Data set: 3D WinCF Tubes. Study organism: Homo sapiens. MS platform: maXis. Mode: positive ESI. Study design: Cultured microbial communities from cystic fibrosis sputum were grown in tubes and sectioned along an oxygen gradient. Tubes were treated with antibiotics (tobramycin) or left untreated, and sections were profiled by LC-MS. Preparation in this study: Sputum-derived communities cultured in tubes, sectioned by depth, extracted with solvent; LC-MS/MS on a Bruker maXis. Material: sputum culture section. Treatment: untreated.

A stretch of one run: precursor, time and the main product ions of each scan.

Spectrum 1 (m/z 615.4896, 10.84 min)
177.088 (100), 193.121 (20), 195.062 (12), 223.064 (17), 241.070 (12), 251.163 (11), 309.200 (18), 313.286 (15), 325.242 (12), 337.234 (20), 469.354 (11), 470.355 (18), 497.382 (14), 615.496 (16)

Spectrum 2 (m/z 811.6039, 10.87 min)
101.069 (71), 184.071 (100), 185.073 (26), 208.000 (29), 316.154 (25), 323.112 (82), 324.115 (21), 334.167 (27), 362.159 (59), 379.180 (47), 380.174 (54), 435.237 (22), 436.232 (29), 490.279 (21)

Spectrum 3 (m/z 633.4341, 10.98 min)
101.069 (12), 121.062 (9), 241.074 (14), 264.265 (11), 282.312 (14), 349.231 (9), 409.188 (17), 521.310 (46), 522.307 (12), 523.320 (20), 601.528 (11), 630.471 (9), 631.486 (23), 633.436 (100)

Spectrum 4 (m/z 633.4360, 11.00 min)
111.972 (12), 179.064 (12), 219.158 (12), 241.070 (34), 371.211 (12), 411.208 (14), 521.310 (45), 523.320 (17), 574.516 (12), 578.373 (15), 602.511 (13), 631.496 (25), 631.547 (18), 633.437 (100)

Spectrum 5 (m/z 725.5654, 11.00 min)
182.081 (14), 207.100 (17), 246.150 (21), 251.092 (20), 261.077 (15), 279.088 (100), 290.140 (17), 297.097 (92), 336.144 (17), 353.162 (49), 409.225 (26), 542.497 (13), 666.483 (15), 725.569 (14)

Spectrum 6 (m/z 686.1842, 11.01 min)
207.035 (23), 223.063 (100), 225.042 (21), 225.066 (19), 281.049 (28), 285.011 (23), 297.086 (24), 299.062 (52), 355.071 (81), 356.072 (24), 357.069 (37), 429.084 (30), 616.504 (19), 619.534 (33)

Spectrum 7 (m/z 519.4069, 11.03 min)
171.139 (14), 175.109 (13), 237.152 (22), 237.179 (14), 238.152 (12), 290.286 (12), 320.342 (12), 377.311 (12), 389.795 (13), 432.164 (15), 477.355 (16), 479.442 (12), 517.456 (12), 519.408 (100)

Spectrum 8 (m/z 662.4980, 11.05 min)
135.119 (13), 186.133 (13), 204.139 (11), 247.253 (12), 252.268 (13), 264.267 (18), 368.359 (11), 420.313 (36), 438.247 (21), 550.375 (34), 551.375 (15), 659.459 (14), 660.460 (15), 662.501 (100)

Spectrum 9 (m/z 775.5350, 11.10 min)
81.067 (13), 101.069 (14), 115.071 (15), 117.067 (15), 147.052 (13), 151.083 (15), 152.114 (14), 177.113 (12), 184.073 (52), 206.135 (12), 641.513 (12), 663.407 (28), 715.500 (13), 775.535 (100)

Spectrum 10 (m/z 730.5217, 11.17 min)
101.067 (24), 184.071 (64), 261.072 (24), 264.264 (46), 279.084 (58), 294.132 (100), 297.094 (25), 312.148 (26), 391.281 (39), 477.312 (48), 533.516 (21), 550.509 (28), 554.409 (21), 730.517 (84)

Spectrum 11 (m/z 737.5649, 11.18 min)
164.007 (24), 181.046 (44), 184.071 (45), 251.090 (56), 258.147 (46), 269.098 (29), 288.122 (20), 304.151 (25), 308.149 (100), 309.151 (23), 348.145 (64), 404.205 (24), 734.477 (24), 735.496 (36)

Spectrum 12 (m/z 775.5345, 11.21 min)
90.019 (7), 101.069 (9), 146.982 (10), 182.082 (7), 184.073 (21), 216.985 (7), 270.113 (9), 381.149 (9), 382.151 (7), 575.495 (7), 642.524 (10), 663.407 (17), 772.620 (16), 775.534 (100)

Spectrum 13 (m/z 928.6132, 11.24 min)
136.988 (8), 174.126 (10), 191.080 (8), 205.135 (9), 207.127 (9), 235.155 (10), 316.225 (9), 390.199 (8), 391.192 (11), 406.228 (9), 451.235 (9), 869.609 (12), 925.649 (14), 928.617 (100)

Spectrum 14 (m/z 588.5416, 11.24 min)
90.975 (33), 161.076 (17), 195.094 (16), 203.130 (18), 254.108 (18), 318.257 (15), 335.255 (13), 499.291 (14), 559.427 (16), 573.524 (16), 586.374 (15), 586.550 (25), 586.590 (24), 588.549 (100)

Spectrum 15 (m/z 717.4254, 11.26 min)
101.068 (10), 184.072 (27), 246.155 (10), 265.254 (13), 441.216 (37), 442.223 (10), 497.278 (100), 498.281 (32), 575.498 (10), 576.502 (11), 577.516 (23), 589.523 (15), 647.143 (11), 717.426 (29)

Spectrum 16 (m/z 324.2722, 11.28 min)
48.055 (5), 85.939 (7), 99.010 (13), 100.022 (5), 101.006 (6), 112.019 (13), 115.963 (6), 148.097 (5), 162.101 (7), 196.113 (8), 226.121 (5), 246.127 (5), 322.325 (5), 324.270 (100)

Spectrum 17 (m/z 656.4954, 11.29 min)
197.083 (22), 225.073 (100), 226.078 (21), 235.168 (13), 264.122 (13), 264.269 (22), 293.166 (16), 317.209 (14), 432.237 (17), 477.315 (15), 544.354 (19), 588.532 (32), 589.538 (13), 656.489 (74)

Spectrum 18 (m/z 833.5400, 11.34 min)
259.100 (18), 277.106 (27), 295.118 (79), 296.117 (38), 318.168 (25), 334.172 (25), 346.165 (100), 364.177 (46), 661.466 (16), 774.540 (17), 829.571 (30), 830.576 (65), 831.583 (71), 833.538 (79)

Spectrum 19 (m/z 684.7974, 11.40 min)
147.119 (45), 179.136 (31), 221.167 (29), 225.126 (29), 225.158 (100), 226.163 (30), 239.181 (67), 341.145 (39), 355.202 (82), 356.203 (39), 359.163 (95), 360.167 (41), 361.156 (28), 429.253 (47)

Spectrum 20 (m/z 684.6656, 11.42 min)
207.101 (28), 221.123 (40), 225.087 (30), 225.115 (100), 239.136 (78), 299.119 (25), 341.080 (38), 355.136 (97), 356.136 (45), 359.095 (99), 419.068 (31), 429.168 (79), 430.174 (31), 431.162 (25)

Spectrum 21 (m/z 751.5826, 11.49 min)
256.133 (9), 274.143 (9), 292.151 (5), 302.138 (13), 320.150 (100), 321.153 (16), 338.159 (19), 450.286 (7), 688.512 (7), 689.512 (5), 709.380 (7), 710.382 (7), 748.526 (11), 749.539 (9)

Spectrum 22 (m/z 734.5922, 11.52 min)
101.067 (39), 124.085 (27), 125.087 (20), 184.071 (100), 216.137 (15), 306.133 (18), 317.182 (20), 320.152 (27), 345.180 (71), 346.179 (28), 363.194 (21), 575.435 (21), 575.495 (18), 597.484 (15)

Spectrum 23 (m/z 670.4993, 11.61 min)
87.973 (5), 230.978 (5), 264.268 (15), 309.204 (6), 334.126 (7), 337.231 (7), 415.198 (5), 446.252 (15), 447.246 (7), 558.373 (18), 559.380 (7), 603.086 (5), 668.609 (5), 670.501 (100)

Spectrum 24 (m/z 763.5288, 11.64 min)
118.082 (12), 133.095 (12), 184.072 (100), 185.075 (21), 186.074 (22), 257.100 (12), 294.138 (11), 309.290 (11), 370.163 (12), 603.541 (13), 621.491 (11), 625.518 (16), 651.407 (12), 763.527 (65)

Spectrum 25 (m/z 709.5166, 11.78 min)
124.085 (100), 125.078 (17), 125.099 (11), 347.264 (11), 399.209 (12), 475.311 (14), 530.379 (11), 586.437 (11), 594.399 (19), 706.523 (32), 706.598 (24), 707.451 (12), 707.500 (13), 707.520 (11)

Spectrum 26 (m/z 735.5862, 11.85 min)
184.072 (46), 279.133 (17), 280.130 (18), 363.261 (18), 391.262 (100), 392.266 (21), 409.269 (44), 521.391 (62), 539.411 (19), 597.529 (22), 623.467 (21), 651.530 (16), 695.469 (16), 735.588 (17)

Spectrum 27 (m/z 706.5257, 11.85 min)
140.156 (12), 184.072 (100), 185.072 (19), 250.214 (12), 290.226 (12), 317.196 (16), 372.208 (14), 431.093 (14), 475.320 (17), 530.383 (17), 577.502 (18), 594.392 (23), 637.479 (12), 706.523 (62)

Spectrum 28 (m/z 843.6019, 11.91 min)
82.943 (16), 214.165 (16), 249.118 (15), 277.157 (16), 332.251 (16), 349.194 (21), 396.339 (16), 464.296 (15), 476.311 (15), 597.563 (17), 619.368 (15), 659.628 (16), 700.288 (15), 843.608 (100)

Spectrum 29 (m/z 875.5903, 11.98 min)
149.038 (13), 259.139 (12), 305.100 (13), 306.102 (18), 323.774 (12), 324.123 (12), 326.121 (13), 397.189 (14), 399.184 (12), 420.204 (21), 871.606 (15), 872.627 (91), 873.633 (55), 875.588 (100)

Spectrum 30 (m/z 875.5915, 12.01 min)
146.985 (7), 210.794 (6), 323.112 (17), 384.141 (7), 420.208 (9), 532.324 (10), 595.296 (6), 809.584 (7), 815.563 (9), 816.588 (9), 872.628 (61), 872.745 (11), 873.630 (52), 875.590 (100)

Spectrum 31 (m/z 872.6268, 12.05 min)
259.100 (13), 287.099 (12), 305.102 (27), 323.114 (84), 324.115 (18), 362.156 (12), 379.181 (14), 381.177 (12), 397.196 (14), 398.189 (15), 509.312 (24), 815.561 (12), 870.614 (30), 872.625 (100)

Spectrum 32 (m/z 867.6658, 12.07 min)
235.283 (17), 305.105 (22), 312.123 (24), 323.115 (100), 324.119 (33), 342.145 (17), 362.159 (54), 379.173 (31), 380.173 (61), 397.188 (24), 434.306 (17), 436.236 (65), 811.592 (19), 865.617 (26)

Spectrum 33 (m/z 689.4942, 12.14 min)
165.053 (9), 167.100 (8), 203.123 (8), 226.959 (8), 239.052 (14), 298.146 (7), 323.300 (9), 353.129 (11), 389.196 (12), 577.368 (18), 579.381 (10), 596.130 (8), 687.643 (12), 689.496 (100)

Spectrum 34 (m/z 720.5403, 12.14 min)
184.073 (31), 278.000 (12), 338.164 (12), 385.249 (12), 437.262 (11), 496.297 (25), 504.422 (16), 577.516 (26), 578.524 (13), 606.561 (13), 608.411 (58), 621.407 (12), 718.617 (11), 720.536 (100)

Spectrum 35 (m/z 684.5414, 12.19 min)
115.030 (12), 149.058 (34), 167.036 (12), 167.064 (15), 193.047 (14), 221.043 (40), 239.055 (100), 240.060 (19), 257.064 (25), 295.119 (41), 295.151 (12), 313.134 (24), 348.181 (12), 569.470 (12)

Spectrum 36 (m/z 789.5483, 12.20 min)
164.005 (7), 177.171 (8), 184.073 (57), 184.102 (9), 279.084 (12), 649.501 (8), 663.503 (8), 677.419 (8), 678.415 (9), 678.457 (8), 785.578 (7), 786.589 (15), 787.590 (20), 789.551 (100)

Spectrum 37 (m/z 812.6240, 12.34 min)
144.078 (17), 146.982 (16), 170.045 (15), 184.072 (100), 233.086 (15), 276.733 (17), 279.091 (21), 281.116 (15), 282.216 (19), 297.094 (47), 353.158 (30), 358.856 (19), 517.287 (17), 745.544 (16)

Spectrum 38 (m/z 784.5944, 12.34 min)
146.980 (9), 184.072 (18), 207.102 (9), 235.098 (18), 261.076 (14), 279.087 (100), 280.090 (16), 297.098 (78), 298.101 (16), 335.145 (6), 336.146 (11), 353.161 (41), 354.165 (9), 729.530 (5)

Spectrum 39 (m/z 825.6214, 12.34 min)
264.273 (17), 283.263 (11), 289.070 (13), 307.107 (13), 323.294 (11), 355.291 (12), 386.989 (12), 469.650 (13), 480.339 (15), 681.579 (12), 808.526 (12), 822.644 (100), 823.534 (15), 823.652 (80)

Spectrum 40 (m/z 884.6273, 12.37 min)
242.856 (15), 283.022 (15), 325.089 (19), 328.154 (23), 353.155 (20), 374.161 (18), 381.170 (22), 392.174 (23), 393.181 (15), 690.510 (15), 691.524 (15), 797.534 (15), 823.648 (16), 884.625 (100)

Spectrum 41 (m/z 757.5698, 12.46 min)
86.092 (7), 167.056 (9), 184.072 (100), 185.076 (6), 207.028 (5), 226.951 (7), 299.060 (7), 355.070 (5), 359.027 (5), 551.509 (5), 619.524 (6), 645.452 (5), 691.508 (6), 757.568 (46)

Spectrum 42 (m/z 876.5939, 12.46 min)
209.099 (25), 305.853 (21), 323.114 (35), 330.192 (28), 339.137 (21), 356.147 (22), 374.161 (100), 392.170 (44), 448.235 (52), 808.570 (29), 812.508 (33), 872.628 (26), 874.607 (23), 876.592 (69)

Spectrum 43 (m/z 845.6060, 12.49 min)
84.075 (14), 157.113 (12), 176.935 (13), 184.071 (14), 184.098 (16), 236.102 (12), 278.281 (13), 298.107 (14), 421.204 (13), 597.475 (21), 781.594 (17), 842.657 (26), 843.600 (36), 845.609 (100)

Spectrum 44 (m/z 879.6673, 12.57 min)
102.962 (16), 145.065 (17), 263.090 (15), 268.120 (16), 303.109 (15), 323.115 (22), 330.170 (27), 374.159 (100), 392.170 (52), 393.166 (15), 448.237 (28), 691.495 (22), 875.579 (21), 876.599 (22)

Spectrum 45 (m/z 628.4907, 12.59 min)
101.069 (5), 159.146 (5), 234.231 (6), 264.268 (5), 278.200 (5), 281.899 (5), 350.303 (5), 423.253 (5), 560.273 (5), 560.503 (100), 561.505 (57), 562.505 (12), 593.563 (5), 599.422 (5)

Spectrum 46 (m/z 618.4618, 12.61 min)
80.944 (12), 199.140 (11), 241.093 (11), 285.009 (11), 349.983 (13), 360.130 (11), 505.398 (12), 558.454 (10), 560.503 (100), 561.500 (33), 614.433 (18), 615.574 (15), 616.476 (10), 616.572 (12)

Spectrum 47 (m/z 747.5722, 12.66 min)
81.067 (25), 184.072 (25), 259.083 (19), 379.249 (20), 379.694 (21), 603.530 (23), 604.530 (23), 605.547 (23), 606.552 (19), 633.431 (41), 635.438 (21), 636.447 (19), 739.744 (21), 747.577 (100)

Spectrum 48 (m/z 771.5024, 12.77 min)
95.087 (14), 164.007 (19), 164.031 (13), 184.071 (34), 199.772 (14), 210.090 (13), 253.071 (14), 308.195 (13), 627.539 (17), 628.537 (23), 629.550 (14), 703.511 (100), 704.525 (32), 705.512 (21)

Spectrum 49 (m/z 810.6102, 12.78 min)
86.091 (18), 130.102 (15), 146.981 (15), 151.042 (17), 184.073 (100), 185.076 (15), 200.118 (15), 253.074 (25), 263.093 (21), 305.990 (15), 325.099 (15), 447.546 (15), 607.564 (20), 810.603 (28)

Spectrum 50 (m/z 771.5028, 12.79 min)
120.962 (29), 184.074 (42), 253.070 (23), 254.078 (20), 267.956 (21), 358.970 (20), 605.553 (23), 627.538 (21), 627.935 (22), 630.548 (22), 632.573 (23), 703.513 (100), 704.515 (49), 769.590 (29)

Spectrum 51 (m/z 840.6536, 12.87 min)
189.085 (12), 261.077 (13), 279.087 (91), 280.094 (21), 297.096 (100), 298.098 (13), 409.218 (13), 491.140 (12), 543.711 (11), 675.679 (12), 703.501 (17), 721.501 (12), 763.591 (12), 780.541 (20)

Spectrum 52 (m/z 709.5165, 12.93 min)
335.183 (13), 439.201 (21), 495.263 (61), 496.268 (14), 551.326 (100), 552.336 (30), 553.341 (14), 607.389 (74), 608.390 (41), 639.488 (17), 663.449 (59), 664.460 (44), 705.525 (25), 706.516 (14)

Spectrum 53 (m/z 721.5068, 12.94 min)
439.214 (8), 495.263 (16), 542.491 (9), 551.328 (11), 552.331 (9), 575.495 (13), 576.917 (8), 578.521 (17), 603.540 (8), 607.393 (12), 666.477 (14), 685.433 (100), 686.430 (10), 718.566 (9)

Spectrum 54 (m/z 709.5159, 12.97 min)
439.203 (15), 495.265 (63), 496.271 (16), 551.329 (57), 552.327 (27), 607.392 (100), 608.398 (51), 609.400 (10), 639.505 (9), 663.454 (88), 664.458 (31), 665.461 (16), 705.521 (9), 706.519 (12)

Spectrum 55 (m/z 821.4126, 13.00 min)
119.054 (16), 123.092 (14), 155.096 (16), 156.136 (16), 158.150 (23), 158.959 (14), 163.123 (30), 226.957 (16), 307.075 (16), 685.437 (100), 685.527 (18), 686.442 (52), 686.557 (24), 687.440 (43)

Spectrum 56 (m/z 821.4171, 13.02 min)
156.110 (17), 156.136 (17), 157.102 (11), 158.117 (10), 159.152 (11), 162.100 (19), 163.094 (22), 233.177 (12), 394.759 (10), 560.513 (13), 685.440 (100), 686.445 (37), 687.454 (11), 756.542 (10)

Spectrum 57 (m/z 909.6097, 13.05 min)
124.086 (27), 125.089 (13), 158.958 (11), 190.130 (11), 206.895 (10), 242.286 (12), 245.130 (10), 247.166 (100), 247.216 (10), 248.104 (15), 248.169 (13), 250.108 (10), 306.991 (11), 687.429 (10)

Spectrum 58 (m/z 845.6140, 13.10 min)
181.110 (17), 183.121 (20), 184.109 (26), 264.272 (21), 280.088 (17), 297.097 (21), 298.102 (15), 298.157 (13), 597.486 (13), 662.634 (17), 780.555 (24), 842.667 (15), 842.685 (18), 845.612 (100)

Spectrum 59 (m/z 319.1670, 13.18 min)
92.910 (10), 133.092 (8), 164.104 (8), 192.136 (8), 197.091 (8), 206.134 (9), 209.084 (9), 213.109 (36), 231.086 (15), 237.115 (22), 245.174 (8), 261.114 (9), 278.137 (10), 319.168 (100)
